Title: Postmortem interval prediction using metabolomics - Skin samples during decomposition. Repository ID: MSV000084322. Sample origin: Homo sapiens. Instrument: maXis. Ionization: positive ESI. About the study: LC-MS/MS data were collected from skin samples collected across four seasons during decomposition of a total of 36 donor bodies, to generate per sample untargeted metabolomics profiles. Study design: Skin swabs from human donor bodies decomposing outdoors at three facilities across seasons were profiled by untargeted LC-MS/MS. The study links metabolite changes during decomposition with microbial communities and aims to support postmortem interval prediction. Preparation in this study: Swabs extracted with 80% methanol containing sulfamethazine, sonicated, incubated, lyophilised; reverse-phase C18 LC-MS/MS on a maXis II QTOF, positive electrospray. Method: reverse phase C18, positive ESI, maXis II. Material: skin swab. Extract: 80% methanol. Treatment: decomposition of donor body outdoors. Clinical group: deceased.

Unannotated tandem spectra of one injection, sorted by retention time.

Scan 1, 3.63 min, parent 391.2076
strong (>30%): 391.2092
medium (5-30%): 97.0324 97.0986 127.0722 149.0230 151.0686 161.1369 168.1117 171.1057 195.0977 207.1037 213.1018 213.1154 223.0805 224.0937 232.2413 233.0843 235.1241 243.1002 252.1241 273.1062 282.1216 295.1114 297.1217 308.1233 317.1792 327.1911 333.1602 353.1091 371.2210 373.1478 373.1985 374.1805 389.0609 389.1409 389.1990

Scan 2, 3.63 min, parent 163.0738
strong (>30%): 105.0344 163.0730
medium (5-30%): 132.0526

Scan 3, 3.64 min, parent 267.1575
strong (>30%): 97.0978 99.0825 125.0240 128.8701 167.1044 171.0992 177.1257 192.1161 203.1642 209.1111 211.1163 221.1176 223.1284 231.0373 231.1447 233.1066 241.0430 247.0963 249.0578 249.1161 249.1372 249.1606 250.1493 260.1075
medium (5-30%): 165.0882 209.1771 231.1281 261.9206 265.1426

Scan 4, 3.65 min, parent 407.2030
strong (>30%): 407.2024
medium (5-30%): 248.0758 249.1639 251.0887 251.1242 291.1604 369.2137 373.1805 389.1857 405.1158 405.1547 405.1803
weak (<5%): 123.0292 141.0945 163.0812 179.0894 185.1289 187.0770 210.1223 221.1077 233.1223 235.0980 252.1340 257.0360 265.0959 268.0366 275.0909 291.1966 293.1356 309.1650 311.1468 343.1787 373.0833 385.1539 390.1730 391.2157

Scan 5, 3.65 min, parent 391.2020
strong (>30%): 391.2071
medium (5-30%): 95.0436 143.0912 149.0233 163.1126 169.0887 219.1482 223.1775 229.1616 231.1381 251.1504 265.1204 283.0693 293.2133 325.2088 355.1784 373.1423 375.2634 389.1437 389.2159 389.2598
weak (<5%): 105.0178 125.0945 184.1105 188.0773 213.1171 221.0791 233.0885 245.1184 266.0358 289.1502 315.2008 333.1874 333.2577 347.2057 371.0585

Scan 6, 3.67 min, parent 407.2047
strong (>30%): 251.1237 407.2009
medium (5-30%): 192.0667 233.0502 249.1469 293.1356 405.1917
weak (<5%): 86.0931 90.9627 105.0365 118.0540 151.0639 163.0750 169.1066 170.0468 177.0886 179.0649 193.9983 195.1049 197.1148 198.1236 209.1162 225.1218 234.0963 235.0929 247.1629 249.1027 265.0766 282.1174 293.2069 315.1635 329.0926 333.1726 345.1385 391.2495 405.2415

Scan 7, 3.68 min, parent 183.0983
strong (>30%): 141.9612 183.0972
medium (5-30%): 97.9706 98.0728 131.9460 139.1179 159.9574 161.0513 169.0448 175.0175
weak (<5%): 127.0807

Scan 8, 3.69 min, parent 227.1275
strong (>30%): 227.1243
medium (5-30%): 89.0510 95.0797 102.0513 107.0862 149.1325 163.0700 163.0995 163.1458 167.0772 181.1209 200.1873 209.1145 209.1341 213.9883
weak (<5%): 79.0518 93.0725 95.0402 107.0389 111.0702 115.0752 119.0857 121.0982 123.1079 127.0623 139.1174 149.0495 159.0369 185.0642 187.0855 191.1791 196.9921 207.1379 209.1965 211.1291 215.0305

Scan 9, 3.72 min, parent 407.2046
strong (>30%): 407.2037
medium (5-30%): 91.0465 117.0689 147.0423 150.0626 169.0422 195.0899 197.1136 209.1037 219.1245 233.0495 233.0699 235.0364 237.0702 237.0953 247.0882 247.1103 251.1186 251.1673 256.1017 283.0627 291.1324 293.1424 306.1445 306.1910 309.1386 323.2416 335.1786 342.1511 363.1807 371.1527 388.2313 389.3359 392.2446 405.1885 405.2183

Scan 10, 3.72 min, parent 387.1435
strong (>30%): 217.0810 385.2291
medium (5-30%): 99.0832 137.0730 140.9516 167.0755 169.0386 174.0620 175.0687 177.0945 183.0909 189.1062 193.0796 195.0570 215.0842 233.0563 255.1443 259.0797 270.0502 290.2104 295.1007 303.2087 309.2038 324.0514 337.1184 338.1212 351.1294 352.1368 353.1937 363.2797 367.1409 369.1584 369.1828 372.1912 385.2899 387.1481

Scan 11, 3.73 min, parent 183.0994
strong (>30%): 183.0978
medium (5-30%): 97.9631 99.0804 137.0790 141.9577 159.9590 165.0853

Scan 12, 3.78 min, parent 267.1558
strong (>30%): 267.1553
medium (5-30%): 92.9751 101.0219 121.0943 149.0916 177.1588 209.1069 213.1335 238.1033 241.0453 249.1397 251.1620 265.1363
weak (<5%): 135.1115 185.1047 187.1105 191.0645 194.0969 205.1116 207.1286 231.0964 243.0828 247.1600 248.2471 250.2101 251.1968

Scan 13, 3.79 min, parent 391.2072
strong (>30%): 391.2049
medium (5-30%): 105.0339 121.0861 137.0394 178.0514 180.0293 183.1120 187.1071 193.0814 205.0851 212.1550 215.0136 219.1056 233.0567 235.0921 251.0799 251.1223 259.0749 275.1990 291.0350 299.1321 302.0982 313.1731 317.2156 345.0916 355.1591 373.1894 375.1181 389.1996
weak (<5%): 97.0646 277.1256 279.1469 333.1623 359.2345 367.1672 389.2435

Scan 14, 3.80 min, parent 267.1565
strong (>30%): 267.1545
medium (5-30%): 76.0329 97.0664 127.0626 152.1101 195.0894 223.1309 249.1458 251.1257
weak (<5%): 121.0835 135.1030 159.0941 176.9070 179.1042 181.0690 189.1293 204.1414 207.1423 209.0965 212.9715 215.0210 234.0551 238.1022 243.0648 245.0491 245.0951 248.0942 250.1397 265.1416

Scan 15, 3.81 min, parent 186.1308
strong (>30%): 163.1169
medium (5-30%): 93.0644 97.1013 107.0435 111.0709 112.9598 125.0973

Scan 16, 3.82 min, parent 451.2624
strong (>30%): 449.2198 451.2674
medium (5-30%): 110.0830 149.0687 169.1072 173.1016 185.0491 188.1373 189.0972 192.0687 194.9708 229.0864 235.1018 236.1002 239.0871 247.0941 251.1200 267.1471 271.1181 277.1613 281.1302 291.1531 297.1523 309.1350 319.1692 324.0899 327.1710 333.1594 333.1856 334.1558 335.1973 413.2222 433.2043 433.2628 435.1030 435.2786

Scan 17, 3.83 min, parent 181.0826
strong (>30%): 83.0445 99.0475 105.0311 117.0688 159.9615 159.9781 164.1140

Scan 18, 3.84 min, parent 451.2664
strong (>30%): 449.1864 449.2458
medium (5-30%): 95.0530 99.0732 109.0674 157.0670 175.0978 189.0903 190.1064 195.0715 195.0875 206.1192 223.1373 225.1072 233.0803 245.1275 251.1199 259.0305 261.1196 265.1321 284.0779 289.1820 291.1860 295.1558 317.1614 333.1995 335.1355 335.1648 351.1387 393.2371 405.1644 431.2243 432.2328 433.2329 433.2635 435.2922

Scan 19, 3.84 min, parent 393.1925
strong (>30%): 391.1621 391.2067 393.1890
medium (5-30%): 95.0464 111.0679 113.0892 121.1092 127.0771 141.0881 163.1114 167.0971 167.1368 178.0049 181.0475 182.1210 186.1438 193.1213 202.1436 203.0866 208.0883 211.1302 215.0439 221.1801 223.1229 227.1643 231.1729 235.0918 235.1384 237.1027 247.0903 251.0927 309.1598 341.2434 357.1575 377.1417 377.3113

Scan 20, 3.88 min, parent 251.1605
strong (>30%): 251.1604
medium (5-30%): 217.1664
weak (<5%): 99.0420 114.0846 115.9442 119.0873 147.1183 173.1280 191.0746 196.0940 197.1113 198.1351 201.0736 205.0343 205.1141 210.1962 228.0280 233.1512 235.1298 247.0174

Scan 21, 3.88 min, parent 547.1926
strong (>30%): 337.1053
medium (5-30%): 233.0835 335.1879 337.0472 338.0977 419.2499
weak (<5%): 186.0966 201.0752 208.1068 232.1160 237.1003 261.1074 267.1696 275.0796 277.1018 278.0936 307.1411 307.1840 321.1702 325.1353 329.0243 329.1210 336.1886 337.1552 361.0488 366.1877 367.2079 390.1548 407.1049 485.2011 511.3480 512.1645 528.2302 531.2446 531.2944 545.3005

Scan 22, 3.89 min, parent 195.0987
strong (>30%): 195.0955
medium (5-30%): 95.0371 95.0825 99.0433 119.0897 125.0274 170.9664 176.1538 177.0763 177.1142

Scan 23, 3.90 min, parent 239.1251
strong (>30%): 239.1248
medium (5-30%): 105.0317 117.0872 121.0986 123.1220 163.0702 164.0815 175.1456 197.1086 215.0510 218.0580 221.1455 223.1672 225.0696 233.0675 235.0907
weak (<5%): 93.0760 163.0336 219.0626 235.0316

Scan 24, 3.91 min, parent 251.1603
strong (>30%): 251.1625
medium (5-30%): 162.1021 215.9753 216.0188 233.1423 247.0854
weak (<5%): 126.0585 136.0362 191.0733 204.1431 233.2096 234.0579 245.0034 249.1078 249.2323

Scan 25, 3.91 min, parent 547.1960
strong (>30%): 337.1049
medium (5-30%): 233.0779 335.1797 338.1036
weak (<5%): 111.0830 124.0892 166.0905 175.1279 177.0062 177.0846 188.8568 223.0956 235.0854 235.1318 247.9440 251.1547 266.1429 271.1519 273.1567 282.1098 307.1511 307.1920 309.1987 321.0600 322.1661 334.1634 338.0438 365.1470 373.1980 420.2542 423.1817 432.9242 433.1426 507.1643 526.1415 545.1542

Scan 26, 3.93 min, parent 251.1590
strong (>30%): 251.1595
medium (5-30%): 93.0727 193.1542 220.0604 228.9738 233.1446 245.0999 249.1759
weak (<5%): 165.1154 197.0495 222.2148

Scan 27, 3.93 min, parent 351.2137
strong (>30%): 351.2115
medium (5-30%): 123.1139 233.1140 247.1672 293.1735 303.1788 313.2375 333.2048 349.1408 349.1800
weak (<5%): 99.0672 141.0922 155.1052 159.1079 171.0680 181.0524 181.1108 197.0966 204.0775 204.9990 205.1597 223.1360 234.9848 267.1519 274.1817 281.1897 291.1562 294.1180 297.1797 315.1889 328.1488 330.0458 334.1824 336.1723 348.7427 349.2544

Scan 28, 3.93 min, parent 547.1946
strong (>30%): 337.1038
medium (5-30%): 233.0804 265.1042 277.1299 307.1356 319.1852 337.0428 338.0596 338.1058 526.9721
weak (<5%): 107.0868 133.9733 138.0843 183.0420 191.0206 191.0990 207.1013 234.0701 235.1327 245.1511 251.1352 261.1078 269.1348 279.0842 298.1442 307.1570 309.1395 317.2002 335.1864 339.1716 385.2147 389.0832 484.3257 509.3200 529.2338 545.2623

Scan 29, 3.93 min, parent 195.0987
strong (>30%): 195.0990
medium (5-30%): 134.0904 162.0596 167.1320 168.1097 176.1617 179.1048

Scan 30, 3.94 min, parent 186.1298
strong (>30%): 163.1126 186.1315
medium (5-30%): 121.1056 127.0970 128.0987 128.9373 138.9563 139.0896 145.0956 153.0263 160.9459 162.9897 163.0737 181.1227
